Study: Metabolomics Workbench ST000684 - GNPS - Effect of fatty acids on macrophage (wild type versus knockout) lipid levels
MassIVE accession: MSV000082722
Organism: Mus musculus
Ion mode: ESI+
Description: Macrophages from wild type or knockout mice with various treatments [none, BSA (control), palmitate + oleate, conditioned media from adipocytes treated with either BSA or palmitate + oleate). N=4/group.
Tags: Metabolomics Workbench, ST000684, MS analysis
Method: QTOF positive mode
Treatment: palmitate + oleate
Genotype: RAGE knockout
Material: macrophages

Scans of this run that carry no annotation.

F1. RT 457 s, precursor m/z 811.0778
[184.0740,44]; [185.0761,3]; [606.5946,2]; [625.4955,2]; [626.5266,7]; [626.5829,12]; [627.5883,48]; [628.5909,29]; [630.6214,9]; [631.6096,4]; [631.6364,5]; [648.6265,6]; [649.6318,14]; [652.6013,9]; [669.5979,2]; [670.5706,6]; [750.5461,4]; [750.5707,6]; [750.5966,13]; [751.5815,66]; [752.5807,100]; [776.5876,11]; [776.6181,4]; [787.6709,55]; [788.7019,2]; [792.6782,4]; [793.6693,3]; [809.0972,3]

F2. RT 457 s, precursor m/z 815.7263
[124.9998,4]; [184.0730,100]; [185.0764,44]; [186.0779,18]; [797.6833,14]; [813.0831,6]

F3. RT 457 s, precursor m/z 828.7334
[184.0733,65]; [185.0756,8]; [186.0788,3]; [282.2760,2]; [300.2898,3]; [318.3024,2]; [630.6254,2]; [648.6284,50]; [649.6401,2]; [666.6378,100]; [768.5250,26]; [769.5334,3]; [785.5440,6]; [810.6744,3]; [826.0117,3]

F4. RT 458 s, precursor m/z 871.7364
[184.0735,15]; [813.6863,100]; [814.6929,3]; [871.7402,18]

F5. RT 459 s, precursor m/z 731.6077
[294.3156,4]; [295.3188,4]; [307.3003,5]; [308.3026,6]; [339.2902,99]; [340.2942,100]; [367.3199,3]; [368.3256,4]; [392.2934,55]; [393.2970,55]; [462.2988,6]; [463.3023,8]; [467.3341,2]; [589.5576,4]; [590.5601,57]; [591.5728,2]; [713.5687,8]; [729.2437,2]

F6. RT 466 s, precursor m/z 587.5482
[313.2729,15]; [314.2764,19]; [514.4574,17]; [552.5063,30]; [570.5098,1]; [587.5491,100]

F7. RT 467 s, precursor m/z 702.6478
[59.0620,7]; [88.1160,1]; [161.1341,1]; [184.0748,2]; [264.2838,1]; [279.2705,1]; [313.2758,3]; [329.3210,1]; [329.3409,1]; [339.2921,13]; [364.2530,6]; [364.2745,1]; [413.3110,1]; [420.2928,1]; [462.2892,1]; [462.2993,1]; [522.5175,1]; [523.4778,1]; [540.5408,1]; [540.5605,1]; [561.5010,3]; [561.5272,4]; [561.5540,2]; [604.5220,1]; [626.6158,2]; [639.5923,1]; [644.5760,1]; [685.4880,1]; [685.5840,1]; [702.6470,100]

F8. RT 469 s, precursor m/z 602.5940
[313.2743,60]; [314.2758,3]; [328.3235,3]; [329.3282,63]; [567.5582,100]; [585.5681,9]; [602.5952,28]

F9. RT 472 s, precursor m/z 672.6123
[265.2545,2]; [313.2706,3]; [339.2896,11]; [413.3275,4]; [563.5447,5]; [591.5003,4]; [637.5789,100]; [672.6111,30]

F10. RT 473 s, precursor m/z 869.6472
[184.0741,3]; [301.1410,57]; [591.4974,100]; [684.5956,7]; [793.6802,9]; [811.6807,3]; [832.6741,2]

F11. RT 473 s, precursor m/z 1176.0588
[591.4957,93]; [592.4966,9]; [606.5485,11]; [607.4716,12]; [607.5496,100]; [1176.0546,81]

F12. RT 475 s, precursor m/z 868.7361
[59.0645,2]; [184.0736,27]; [339.2978,3]; [577.5249,4]; [612.6243,2]; [630.6174,13]; [683.5931,100]; [684.5777,3]; [685.6395,3]; [727.6313,2]; [792.6710,24]; [808.6929,8]; [810.6447,7]; [810.6888,3]; [853.3936,3]

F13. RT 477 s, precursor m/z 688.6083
[203.1794,3]; [217.1950,4]; [265.2540,2]; [297.2584,9]; [313.2738,4]; [315.2693,22]; [339.2903,79]; [341.2997,3]; [342.3088,2]; [389.3064,64]; [415.3219,3]; [653.5511,45]; [671.5613,100]

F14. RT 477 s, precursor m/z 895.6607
[301.1416,20]; [617.5118,100]; [808.6121,9]; [895.6696,30]

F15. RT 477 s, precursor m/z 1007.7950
[413.2680,69]; [617.5134,100]; [1007.7891,59]

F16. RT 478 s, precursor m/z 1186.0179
[591.4952,38]; [617.5128,100]; [1186.0186,47]

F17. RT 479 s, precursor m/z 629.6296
[329.3284,40]; [330.3329,8]; [340.2940,42]; [593.5750,2]; [594.5776,100]; [612.5887,9]

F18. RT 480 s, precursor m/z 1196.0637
[574.5234,10]; [574.5768,3]; [575.5059,39]; [601.5350,58]; [617.5093,22]; [618.5079,2]; [627.5522,3]; [627.5756,3]; [643.5258,100]; [644.5325,13]; [802.6747,3]; [885.6414,2]; [1179.8068,2]; [1196.0537,68]

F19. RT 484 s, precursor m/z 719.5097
[59.0608,4]; [184.0761,7]; [321.2124,54]; [377.2389,15]; [578.5193,64]; [603.5579,4]; [604.5482,58]; [628.5988,12]; [659.4922,100]; [659.5511,7]

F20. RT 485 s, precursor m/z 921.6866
[301.1421,8]; [643.5237,100]; [656.6284,3]; [780.6171,7]; [838.6852,2]; [839.6857,26]; [921.6896,55]

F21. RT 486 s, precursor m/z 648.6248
[262.2504,2]; [263.2534,3]; [264.2667,11]; [265.2719,14]; [266.2732,6]; [282.2779,2]; [283.2866,2]; [388.2914,3]; [600.6104,3]; [612.6032,11]; [613.5502,4]; [628.6013,2]; [630.6077,100]; [631.5568,17]

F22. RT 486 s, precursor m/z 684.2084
[73.0465,3]; [147.0676,5]; [207.0311,10]; [221.0849,19]; [266.9984,11]; [281.0489,15]; [295.1001,6]; [324.9874,5]; [341.0172,69]; [355.0701,44]; [356.0653,3]; [400.9747,7]; [400.9998,3]; [429.0870,100]; [474.9943,3]; [489.0689,6]; [649.2318,2]; [681.9834,4]

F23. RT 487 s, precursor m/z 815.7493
[86.0978,3]; [125.0000,9]; [184.0728,100]; [184.8559,4]; [184.9624,6]; [185.0706,2]; [185.1677,3]; [614.6212,2]; [738.6171,2]; [797.6902,30]; [813.0966,13]

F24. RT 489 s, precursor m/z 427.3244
[86.0979,2]; [104.1063,1]; [105.0295,1]; [118.9191,1]; [118.9252,1]; [136.9304,1]; [139.1114,2]; [149.0174,1]; [149.0931,1]; [162.9465,16]; [184.0722,3]; [185.1196,5]; [222.0196,6]; [223.0215,1]; [235.1296,1]; [240.0332,2]; [262.9836,1]; [264.2686,12]; [265.2766,1]; [274.2534,1]; [308.2107,2]; [315.2553,1]; [344.9918,1]; [376.3976,1]; [383.1654,1]; [383.1898,1]; [406.3356,1]; [406.8182,1]; [409.3243,1]; [410.3859,1]; [418.3222,19]; [418.8224,10]; [427.3288,100]

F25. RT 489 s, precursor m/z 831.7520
[184.0737,21]; [650.6417,1]; [651.6470,5]; [668.6542,2]; [669.6578,14]; [813.7415,1]; [831.7529,100]

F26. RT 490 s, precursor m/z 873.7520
[184.0731,13]; [815.7019,100]; [873.7394,33]

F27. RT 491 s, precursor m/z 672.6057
[159.1145,1]; [215.1788,1]; [241.1981,1]; [262.2540,1]; [264.2666,3]; [287.2364,1]; [290.2820,2]; [295.2405,1]; [313.2557,2]; [321.2594,1]; [339.2689,3]; [361.2747,1]; [387.2898,4]; [389.3019,1]; [413.3048,7]; [414.3030,1]; [415.3131,1]; [599.5459,1]; [636.5906,1]; [636.6212,1]; [637.5601,10]; [654.6203,15]; [655.5679,34]; [672.6050,100]

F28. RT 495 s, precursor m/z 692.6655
[59.0631,6]; [301.1408,9]; [302.1439,7]; [413.2671,19]; [414.2700,31]; [551.5057,2]; [577.5176,61]; [578.5251,2]; [616.6033,3]; [657.5749,5]; [675.4972,2]; [675.5902,5]; [675.6465,1]; [692.6624,100]

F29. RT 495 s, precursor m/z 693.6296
[59.0630,15]; [301.1383,5]; [302.1443,7]; [303.1454,4]; [353.2415,2]; [413.2654,11]; [414.2693,22]; [415.2709,23]; [552.5021,5]; [578.5219,100]; [579.5317,20]; [616.5906,3]; [617.6002,4]; [620.5384,5]; [648.6252,4]; [658.5665,3]; [658.5917,4]; [676.4809,2]; [676.5159,3]; [691.3218,3]

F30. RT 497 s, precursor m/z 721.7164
[59.0637,32]; [88.1147,7]; [184.0692,10]; [579.5303,10]; [580.5366,100]; [606.5382,31]; [606.5689,30]; [616.6130,7]; [704.7051,6]

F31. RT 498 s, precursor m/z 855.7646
[184.0733,25]; [301.1414,97]; [530.4350,2]; [577.5157,100]; [599.5151,2]; [656.5643,3]; [820.6993,3]; [837.6828,5]; [837.7116,9]

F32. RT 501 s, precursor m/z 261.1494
[98.9771,100]; [99.9775,14]; [99.9878,12]; [140.0006,25]; [141.0050,17]; [141.0438,3]; [158.9987,40]; [159.0346,33]; [159.9911,3]; [159.9967,14]; [160.0372,18]; [163.1450,12]; [177.0755,6]; [180.1700,3]; [197.1253,13]; [200.0571,13]; [201.0645,7]; [220.0554,7]; [244.1182,6]

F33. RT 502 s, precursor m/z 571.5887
[313.2730,50]; [314.2770,25]; [328.3172,2]; [329.3270,48]; [490.4662,4]; [537.5190,7]; [553.5804,100]; [554.5295,4]; [571.5832,44]

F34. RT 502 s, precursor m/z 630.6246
[252.2691,3]; [264.2681,33]; [282.2781,5]; [313.2691,1]; [329.3280,6]; [341.3065,6]; [357.3600,2]; [557.5093,1]; [595.5849,22]; [600.6058,2]; [612.6082,8]; [613.5977,1]; [630.6163,100]

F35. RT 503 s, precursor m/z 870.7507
[59.0632,2]; [184.0738,1]; [258.0948,1]; [264.2683,1]; [270.0981,1]; [614.6187,1]; [616.4967,1]; [616.6382,1]; [632.6354,6]; [650.6335,1]; [685.6110,2]; [685.6320,1]; [794.6880,10]; [812.6793,2]; [812.7162,1]; [867.9372,1]; [870.7427,100]

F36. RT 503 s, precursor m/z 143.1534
[59.0638,14]; [60.0463,1]; [60.0876,1]; [69.0752,1]; [84.0821,5]; [101.1078,10]; [102.0928,2]; [125.1047,1]; [143.1549,100]

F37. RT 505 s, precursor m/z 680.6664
[59.0633,15]; [264.2665,2]; [321.2083,1]; [322.2098,1]; [381.2987,2]; [439.2029,1]; [495.2655,6]; [551.3276,7]; [604.6038,5]; [607.3876,10]; [620.5025,2]; [622.6230,1]; [663.4530,33]; [664.4642,1]; [680.6654,100]

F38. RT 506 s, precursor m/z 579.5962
[301.1408,100]; [302.1453,2]; [579.5930,27]

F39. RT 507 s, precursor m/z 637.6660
[267.3175,4]; [279.3189,41]; [297.3259,6]; [339.2922,5]; [378.3250,2]; [379.3348,4]; [589.6447,3]; [596.4510,7]; [601.6177,3]; [601.6491,11]; [602.5549,2]; [602.5833,6]; [603.5526,2]; [619.5749,4]; [619.6556,100]; [620.5726,11]; [620.6807,2]

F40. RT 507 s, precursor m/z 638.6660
[268.3183,4]; [279.3206,3]; [280.3202,45]; [298.3331,6]; [339.2881,38]; [523.4710,5]; [602.6481,11]; [603.5317,35]; [620.6560,100]; [621.5536,5]; [638.6613,34]
